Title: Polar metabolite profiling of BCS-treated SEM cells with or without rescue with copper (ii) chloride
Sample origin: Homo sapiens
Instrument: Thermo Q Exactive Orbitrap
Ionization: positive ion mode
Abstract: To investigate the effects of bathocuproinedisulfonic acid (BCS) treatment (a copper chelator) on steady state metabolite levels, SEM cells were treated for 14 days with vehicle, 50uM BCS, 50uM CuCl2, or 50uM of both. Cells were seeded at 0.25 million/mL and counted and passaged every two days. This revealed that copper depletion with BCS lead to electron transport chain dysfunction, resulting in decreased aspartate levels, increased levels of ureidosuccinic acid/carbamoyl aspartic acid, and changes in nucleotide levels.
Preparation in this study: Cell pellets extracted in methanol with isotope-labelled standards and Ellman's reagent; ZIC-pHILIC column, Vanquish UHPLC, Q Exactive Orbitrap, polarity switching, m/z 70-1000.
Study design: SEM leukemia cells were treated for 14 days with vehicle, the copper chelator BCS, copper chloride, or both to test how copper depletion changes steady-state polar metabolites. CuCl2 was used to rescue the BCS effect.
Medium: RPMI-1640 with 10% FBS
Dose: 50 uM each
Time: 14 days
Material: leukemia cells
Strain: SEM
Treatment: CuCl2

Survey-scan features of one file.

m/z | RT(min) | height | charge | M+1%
681.476 | 7.36 | 1.0e5 | - | -
109.101 | 7.36 | 9.9e4 | - | -
352.320 | 7.36 | 8.9e4 | - | -
388.341 | 7.36 | 8.9e4 | - | -
335.032 | 7.36 | 7.5e4 | - | -
179.107 | 7.36 | 6.5e4 | - | -
506.256 | 7.38 | 1.5e5 | - | -
330.007 | 7.38 | 1.3e5 | - | -
836.905 | 7.38 | 8.5e4 | - | -
311.179 | 7.38 | 8.5e4 | - | -
294.226 | 7.38 | 8.1e4 | - | -
196.097 | 7.38 | 8.0e4 | - | -
202.144 | 7.38 | 7.5e4 | - | -
462.361 | 7.38 | 7.4e4 | - | -
263.076 | 7.41 | 3.0e5 | - | -
389.118 | 7.41 | 1.7e5 | - | -
150.998 | 7.41 | 1.4e5 | - | -
452.321 | 7.41 | 1.3e5 | - | -
219.174 | 7.41 | 1.2e5 | - | -
280.162 | 7.41 | 1.2e5 | - | -
314.146 | 7.41 | 1.0e5 | - | -
179.064 | 7.41 | 8.3e4 | - | -
329.153 | 7.41 | 7.9e4 | - | -
152.107 | 7.41 | 7.2e4 | - | -
200.055 | 7.43 | 3.9e5 | - | -
158.092 | 7.43 | 1.8e5 | - | -
247.093 | 7.43 | 1.4e5 | - | -
274.056 | 7.43 | 8.7e4 | - | -
101.107 | 7.43 | 8.3e4 | - | -
200.128 | 7.43 | 7.5e4 | - | -
87.104 | 7.45 | 1.2e5 | - | -
210.100 | 7.45 | 8.5e4 | - | -
221.138 | 7.45 | 6.0e4 | - | -
187.180 | 7.48 | 2.9e5 | - | -
164.143 | 7.48 | 2.1e5 | - | -
270.115 | 7.48 | 1.1e5 | - | -
123.092 | 7.48 | 9.8e4 | - | -
296.037 | 7.48 | 8.3e4 | - | -
169.133 | 7.48 | 7.4e4 | - | -
295.210 | 7.48 | 7.2e4 | - | -
